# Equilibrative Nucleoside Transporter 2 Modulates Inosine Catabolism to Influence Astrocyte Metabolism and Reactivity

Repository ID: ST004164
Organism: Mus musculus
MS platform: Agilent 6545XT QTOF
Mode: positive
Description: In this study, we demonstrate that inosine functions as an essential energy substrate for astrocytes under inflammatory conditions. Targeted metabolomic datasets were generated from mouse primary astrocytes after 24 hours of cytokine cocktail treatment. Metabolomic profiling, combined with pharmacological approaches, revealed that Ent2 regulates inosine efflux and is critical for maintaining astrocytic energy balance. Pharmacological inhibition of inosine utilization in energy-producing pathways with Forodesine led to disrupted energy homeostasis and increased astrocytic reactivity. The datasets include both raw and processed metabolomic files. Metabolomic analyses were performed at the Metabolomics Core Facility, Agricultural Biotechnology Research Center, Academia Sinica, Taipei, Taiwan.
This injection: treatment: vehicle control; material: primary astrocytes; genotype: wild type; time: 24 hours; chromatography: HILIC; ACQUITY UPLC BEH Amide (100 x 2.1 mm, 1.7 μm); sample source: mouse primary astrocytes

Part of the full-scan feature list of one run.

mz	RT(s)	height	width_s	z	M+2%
192.906	198	1.9e3	3	-	-
374.827	198	1.8e3	4	-	-
486.837	198	1.7e3	5	-	-
584.813	198	1.4e3	4	-	-
666.759	198	7.6e3	4	1	58
764.735	198	5.8e3	5	1	69
862.712	199	3.1e3	6	1	79
136.940	199	1.5e5	18	1	9
960.688	199	3.5e3	7	1	102
1058.665	199	1.5e3	8	1	-
234.917	200	1.0e5	21	-	-
236.915	200	1.3e4	22	-	-
1158.640	200	1.8e3	8	1	38
1060.662	200	1.8e3	8	-	-
1156.642	200	1.6e3	7	1	-
332.895	200	1.3e5	22	1	20
532.844	200	1.9e3	22	-	-
336.890	200	1.6e3	24	-	-
724.801	201	9.7e3	17	1	50
630.820	201	3.2e3	21	-	-
626.825	201	5.9e4	20	1	42
528.848	201	5.2e4	21	1	-
430.871	201	1.0e4	23	1	28
235.920	201	2.2e3	22	-	-
1020.728	201	1.9e3	21	-	-
824.775	202	4.5e3	20	1	23
822.777	202	7.4e3	20	-	-
530.846	203	1.6e4	21	-	-
920.754	203	5.0e3	20	1	70
1018.730	203	2.3e3	20	-	-
806.802	222	1.6e3	4	-	-
610.850	222	6.0e3	4	1	31
708.826	222	2.0e3	4	-	-
512.873	223	6.1e3	4	1	31
414.896	223	4.7e3	3	-	-
692.852	223	1.5e3	2	-	-
316.920	223	2.2e4	2	1	14
218.943	223	1.2e4	2	-	-
496.899	223	5.9e3	2	-	-
594.876	223	4.5e3	1	-	-
578.902	223	4.3e3	2	-	-
398.923	223	2.7e3	2	-	-
300.946	224	1.6e4	2	-	-
562.928	224	5.9e3	1	-	-
464.952	224	5.5e3	2	-	-
480.926	224	4.7e3	2	-	-
382.948	224	2.4e3	1	-	-
302.944	224	1.7e3	2	-	-
160.901	224	1.4e3	2	-	-
546.954	224	5.1e3	2	-	-
628.957	224	3.0e3	2	-	-
792.963	224	2.9e3	1	-	-
710.960	224	2.9e3	1	-	-
956.968	224	1.9e3	2	-	-
874.965	224	1.7e3	2	-	-
843.018	227	5.5e3	3	1	-
925.021	227	4.8e3	3	1	-
1007.023	227	3.0e3	3	1	-
515.007	227	2.0e4	4	1	2
433.004	227	1.8e4	4	1	-
679.013	227	1.4e4	3	1	-
597.010	227	1.2e4	3	1	-
761.015	227	9.9e3	3	1	-
351.001	227	2.9e3	4	-	-
940.994	227	2.5e3	5	1	-
858.991	227	2.3e3	5	-	-
948.980	227	1.3e3	3	-	-
268.999	228	9.6e4	4	1	-
104.993	228	3.3e4	3	1	-
186.995	228	2.2e4	3	1	-
530.981	228	9.9e3	3	1	5
448.978	228	9.0e3	2	1	6
612.983	228	5.9e3	3	1	7
694.987	228	5.8e3	5	1	7
776.989	228	3.9e3	5	1	8
366.974	228	2.9e3	3	-	-
538.967	228	2.7e3	3	-	-
784.975	228	2.2e3	2	-	-
620.970	228	2.1e3	2	-	-
800.949	228	2.1e3	2	-	-
702.973	228	1.9e3	2	-	-
284.973	228	3.3e4	3	1	5
202.969	228	7.3e3	3	-	-
292.960	228	5.5e3	3	-	-
546.954	228	3.3e3	2	1	13
120.966	228	3.2e3	4	-	-
554.942	228	2.6e3	2	1	-
456.965	228	2.1e3	3	-	-
628.957	228	2.1e3	3	-	-
710.960	228	2.0e3	2	-	-
636.944	228	1.9e3	2	-	-
718.947	228	1.8e3	2	-	-
726.934	228	1.4e3	2	-	-
128.953	229	1.3e4	4	-	-
300.946	229	8.9e3	3	1	11
218.943	229	4.4e3	4	-	-
464.952	229	3.1e3	3	1	-
472.939	229	1.9e3	3	-	-
562.929	229	1.9e3	3	-	-
570.915	229	1.8e3	3	-	-
652.917	229	1.4e3	3	-	-
382.949	229	1.4e3	3	-	-
136.940	229	1.7e4	4	-	-
308.933	229	6.6e3	3	-	-
316.919	229	2.8e3	3	-	-
138.938	229	1.8e3	4	-	-
488.912	229	1.4e3	3	-	-
324.907	230	4.3e3	4	-	-
332.894	230	1.5e3	4	-	-
144.927	230	2.1e4	5	-	-
78.956	230	1.6e3	5	-	-
94.930	230	4.1e3	7	-	-
162.899	230	2.5e3	11	-	-
160.901	231	2.7e4	8	-	-
176.875	233	1.2e4	16	-	-
178.873	233	2.3e3	17	-	-
282.839	233	1.5e3	12	-	-
146.118	239	2.4e4	6	1	-
130.050	240	1.1e4	5	1	-
102.055	240	1.5e3	4	-	-
84.045	241	3.8e4	4	1	-
87.045	241	5.2e3	6	-	-
86.060	242	1.4e3	4	-	-
160.134	244	1.1e4	7	1	-
296.067	247	3.4e5	6	1	4
184.073	247	3.6e4	5	1	-
86.096	247	2.3e4	6	1	-
221.018	247	1.2e4	6	1	-
442.086	247	3.0e3	5	1	-
258.111	247	1.8e6	6	1	1
104.107	247	1.7e5	5	1	-
280.093	247	9.7e4	6	1	1
553.169	247	2.0e4	3	1	5
125.000	247	2.0e4	5	1	-
236.993	247	1.8e4	5	1	6
362.084	247	1.6e4	5	1	4
284.106	247	7.4e3	5	1	-
166.063	247	6.8e3	6	1	-
537.194	247	6.1e3	4	1	-
515.212	247	5.9e3	4	1	-
400.039	247	5.6e3	6	1	12
361.087	247	2.8e3	5	-	-
98.985	247	2.7e3	5	-	-
523.198	247	1.8e3	4	-	-
283.110	247	1.6e3	5	-	-
384.065	247	1.4e3	6	-	-
404.130	248	4.9e3	5	1	-
386.120	248	1.8e3	6	1	-
369.213	252	3.3e3	8	-	-
357.212	254	5.1e3	10	1	-
130.142	255	1.7e3	74	-	-
198.197	258	2.0e3	75	-	-
203.223	259	6.5e3	71	1	-
131.118	262	3.0e3	9	-	-
127.123	264	8.5e3	75	-	-
381.079	264	1.4e3	5	-	-
98.097	264	7.9e3	82	-	-
84.081	265	5.2e4	74	1	-
129.139	265	2.6e4	74	-	-
112.112	265	9.9e3	75	-	-
141.138	266	7.4e3	74	-	-
139.123	266	3.2e3	91	-	-
110.096	266	1.4e3	71	-	-
423.101	269	1.1e5	3	1	5
461.055	269	1.2e4	3	1	11
445.081	269	5.0e3	3	1	9
260.069	269	2.3e3	3	-	-
421.085	270	3.3e4	3	1	-
459.039	270	4.1e3	4	1	-
443.066	270	2.0e3	3	-	-
296.116	271	1.7e3	6	-	-
261.928	271	1.7e3	5	-	-
84.045	272	1.4e5	4	1	-
102.055	272	1.8e4	4	1	-
130.050	272	1.0e4	4	1	-
148.060	272	5.0e3	4	-	-
56.050	272	3.0e3	4	-	-
85.028	272	2.6e3	4	-	-
245.954	272	2.2e3	4	-	-
223.973	272	1.4e3	3	-	-
176.875	275	4.1e3	5	-	-
231.938	278	2.0e3	4	-	-
110.071	280	4.8e3	7	-	-
227.114	280	5.5e3	5	1	-
156.077	280	4.5e3	5	1	-
144.065	282	2.0e3	3	-	-
98.060	282	4.1e3	4	-	-
116.071	282	1.4e3	4	-	-
261.145	286	1.6e3	4	-	-
115.123	291	2.2e3	74	-	-
99.081	297	1.4e3	62	-	-
160.901	298	4.3e3	26	-	-
348.070	301	2.0e4	3	1	-
146.165	301	1.0e4	53	-	-
136.062	301	7.0e3	4	1	-
215.223	302	4.2e4	59	1	-
227.223	302	1.8e4	75	-	-
89.108	305	5.9e3	73	-	-
608.087	307	4.0e3	3	1	-
204.086	307	2.3e3	3	-	-
